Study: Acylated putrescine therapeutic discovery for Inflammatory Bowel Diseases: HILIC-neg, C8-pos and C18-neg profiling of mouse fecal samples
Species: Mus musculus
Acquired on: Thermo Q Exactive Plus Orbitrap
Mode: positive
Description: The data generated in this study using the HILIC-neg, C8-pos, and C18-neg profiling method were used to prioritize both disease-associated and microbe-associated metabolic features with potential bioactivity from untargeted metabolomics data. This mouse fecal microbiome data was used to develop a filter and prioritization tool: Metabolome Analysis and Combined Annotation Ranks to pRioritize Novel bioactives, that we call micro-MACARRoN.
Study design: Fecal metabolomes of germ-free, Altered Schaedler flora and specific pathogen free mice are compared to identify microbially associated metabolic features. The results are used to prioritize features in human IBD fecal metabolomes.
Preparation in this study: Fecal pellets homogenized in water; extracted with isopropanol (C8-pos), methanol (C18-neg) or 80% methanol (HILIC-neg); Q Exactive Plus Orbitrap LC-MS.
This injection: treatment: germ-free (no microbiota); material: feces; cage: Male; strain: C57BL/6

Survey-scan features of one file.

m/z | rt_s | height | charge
379.237 | 283 | 3.6e5 | 1
276.261 | 283 | 1.9e5 | -
363.251 | 283 | 1.9e5 | -
350.303 | 283 | 2.7e5 | -
323.256 | 283 | 1.8e5 | -
556.387 | 283 | 2.3e5 | -
292.284 | 284 | 2.1e5 | -
672.416 | 284 | 2.1e5 | 1
395.277 | 284 | 1.9e5 | -
283.263 | 284 | 5.8e5 | 1
666.451 | 284 | 4.3e5 | 1
479.296 | 284 | 3.7e5 | -
265.252 | 284 | 1.8e5 | -
480.309 | 284 | 2.4e5 | 1
500.358 | 284 | 2.2e5 | -
578.400 | 284 | 2.0e5 | -
253.214 | 284 | 1.8e5 | -
456.332 | 285 | 3.7e5 | -
426.357 | 285 | 1.0e6 | 1
484.327 | 285 | 2.2e5 | -
666.952 | 285 | 3.5e5 | -
423.307 | 285 | 1.9e5 | -
623.452 | 286 | 2.2e5 | -
732.546 | 286 | 2.0e5 | 1
428.337 | 286 | 7.8e5 | 1
511.286 | 286 | 4.0e5 | 1
558.379 | 286 | 3.9e5 | 1
688.520 | 286 | 3.4e5 | 1
467.279 | 286 | 3.0e5 | -
584.395 | 286 | 2.7e5 | -
541.332 | 286 | 2.1e5 | -
234.950 | 286 | 1.8e5 | -
275.258 | 286 | 9.8e5 | -
363.310 | 286 | 8.9e5 | 1
523.245 | 286 | 8.3e5 | 1
472.363 | 286 | 7.1e5 | 1
644.494 | 286 | 5.5e5 | 1
527.316 | 286 | 5.4e5 | -
569.339 | 286 | 4.4e5 | 1
351.180 | 286 | 2.9e5 | -
533.267 | 286 | 2.1e5 | 1
600.468 | 286 | 9.4e5 | 1
407.336 | 286 | 3.7e5 | -
336.311 | 287 | 1.1e6 | 1
319.284 | 287 | 9.9e5 | 1
311.258 | 287 | 3.5e5 | -
586.395 | 287 | 2.9e5 | -
689.962 | 287 | 2.5e5 | 2
329.268 | 287 | 5.6e5 | 1
527.886 | 287 | 2.1e5 | -
402.394 | 288 | 2.0e5 | -
363.196 | 288 | 3.5e5 | 1
252.045 | 288 | 3.0e5 | 1
421.340 | 288 | 2.9e5 | 1
385.178 | 288 | 2.6e5 | 1
399.358 | 288 | 6.1e5 | 1
312.362 | 288 | 3.9e5 | 1
237.075 | 289 | 1.1e6 | -
615.939 | 289 | 4.6e5 | 1
659.463 | 289 | 3.8e5 | 2
681.475 | 289 | 2.1e5 | 2
571.411 | 289 | 7.9e5 | -
412.305 | 289 | 2.2e5 | 1
593.424 | 289 | 8.3e5 | 2
596.416 | 289 | 1.8e5 | 1
615.437 | 290 | 6.9e5 | 1
637.450 | 290 | 5.7e5 | 2
711.975 | 290 | 2.9e5 | 2
571.912 | 290 | 5.2e5 | 2
527.384 | 290 | 3.3e5 | -
450.157 | 290 | 2.3e5 | -
238.067 | 290 | 4.9e5 | 1
358.331 | 291 | 3.4e5 | 1
549.398 | 291 | 3.8e5 | 2
449.154 | 292 | 7.6e5 | -
410.374 | 292 | 3.7e5 | -
402.216 | 292 | 2.1e5 | 1
586.309 | 292 | 6.4e5 | 1
580.292 | 292 | 3.0e5 | 1
534.296 | 293 | 4.0e5 | 1
362.245 | 293 | 2.3e5 | -
390.277 | 293 | 2.0e5 | -
382.343 | 293 | 2.0e5 | -
314.342 | 294 | 1.1e6 | 1
408.345 | 294 | 9.3e5 | 1
410.267 | 294 | 1.9e5 | -
696.502 | 294 | 1.8e5 | -
674.486 | 294 | 2.1e5 | 2
695.472 | 295 | 4.0e5 | 2
285.221 | 295 | 2.4e5 | -
302.245 | 295 | 1.9e5 | -
376.318 | 296 | 1.1e6 | -
369.384 | 296 | 2.2e5 | 1
280.263 | 296 | 6.0e5 | 1
552.333 | 296 | 2.3e5 | -
425.287 | 296 | 1.8e5 | -
718.983 | 296 | 2.9e5 | 2
652.472 | 296 | 2.3e5 | -
557.489 | 296 | 1.9e5 | 1
392.314 | 297 | 3.7e5 | -
344.316 | 297 | 3.4e5 | 1
288.922 | 297 | 2.7e5 | -
366.298 | 297 | 1.9e5 | -
413.305 | 297 | 1.8e5 | -
693.528 | 297 | 4.0e5 | -
374.363 | 298 | 4.9e5 | 1
585.408 | 298 | 2.7e5 | -
225.221 | 298 | 1.9e5 | -
717.486 | 298 | 1.8e5 | -
741.499 | 298 | 2.3e5 | -
419.236 | 298 | 2.1e5 | -
737.584 | 298 | 2.1e5 | -
430.333 | 298 | 2.0e5 | -
701.514 | 298 | 4.3e5 | 1
696.558 | 298 | 4.2e5 | 1
688.986 | 298 | 3.3e5 | 2
384.346 | 298 | 2.5e5 | -
756.506 | 298 | 2.4e5 | -
461.358 | 298 | 2.2e5 | -
589.227 | 298 | 2.2e5 | -
285.206 | 298 | 2.0e5 | -
399.310 | 298 | 1.1e6 | -
334.295 | 298 | 8.7e5 | -
403.305 | 298 | 3.9e5 | -
395.237 | 298 | 3.0e5 | -
575.212 | 298 | 2.8e5 | -
747.593 | 298 | 2.4e5 | -
505.319 | 298 | 2.2e5 | -
694.531 | 298 | 2.0e5 | -
435.288 | 298 | 1.9e5 | -
658.510 | 298 | 1.8e5 | -
319.300 | 298 | 1.8e5 | -
748.590 | 299 | 9.5e5 | 1
710.498 | 299 | 3.4e5 | 2
266.256 | 299 | 2.3e5 | -
462.244 | 299 | 2.3e5 | -
479.676 | 299 | 2.0e5 | -
259.190 | 299 | 1.9e5 | -
430.389 | 299 | 9.1e5 | 1
507.224 | 299 | 7.5e5 | 1
445.253 | 299 | 7.3e5 | 1
755.502 | 299 | 3.7e5 | -
717.548 | 299 | 2.3e5 | -
426.338 | 299 | 2.2e5 | -
319.263 | 299 | 2.1e5 | -
265.252 | 299 | 7.4e5 | -
411.327 | 299 | 7.1e5 | -
504.316 | 299 | 6.4e5 | -
416.318 | 299 | 4.8e5 | 1
381.280 | 299 | 4.4e5 | -
740.996 | 299 | 3.7e5 | -
578.920 | 299 | 3.7e5 | -
521.240 | 299 | 3.6e5 | -
614.484 | 299 | 2.8e5 | 1
425.266 | 299 | 1.9e5 | -
622.946 | 299 | 6.3e5 | -
453.253 | 299 | 5.4e5 | 1
509.271 | 299 | 4.4e5 | 1
774.604 | 299 | 3.3e5 | -
504.345 | 299 | 2.9e5 | -
380.275 | 300 | 5.1e5 | -
396.311 | 300 | 4.7e5 | -
388.333 | 300 | 3.3e5 | -
444.312 | 300 | 2.6e5 | -
777.606 | 300 | 2.2e5 | -
793.514 | 300 | 2.1e5 | -
255.195 | 300 | 1.9e5 | -
526.431 | 300 | 9.1e5 | 1
644.458 | 300 | 6.9e5 | 2
570.457 | 300 | 5.1e5 | -
688.483 | 300 | 3.5e5 | -
420.277 | 300 | 3.2e5 | -
733.549 | 300 | 2.4e5 | -
518.332 | 300 | 2.2e5 | -
350.326 | 300 | 7.7e5 | -
600.432 | 300 | 7.3e5 | 2
666.471 | 300 | 5.8e5 | 2
377.325 | 300 | 5.4e5 | 1
333.300 | 300 | 4.7e5 | -
400.378 | 300 | 3.4e5 | -
622.445 | 301 | 9.7e5 | 1
395.356 | 301 | 3.8e5 | -
287.237 | 301 | 2.1e5 | -
462.298 | 301 | 4.1e5 | 1
556.406 | 301 | 3.6e5 | 2
417.278 | 301 | 3.6e5 | -
351.330 | 301 | 1.8e5 | -
578.419 | 302 | 3.7e5 | -
289.273 | 303 | 3.9e5 | -
368.259 | 303 | 3.7e5 | 1
322.271 | 303 | 3.2e5 | -
372.347 | 303 | 3.1e5 | -
348.274 | 303 | 2.8e5 | -
385.378 | 303 | 2.4e5 | -
365.267 | 303 | 3.1e5 | 1
371.101 | 304 | 3.1e5 | 1
279.232 | 304 | 2.8e5 | -
328.267 | 304 | 7.8e5 | -
346.278 | 304 | 5.2e5 | -
320.258 | 304 | 4.2e5 | 1
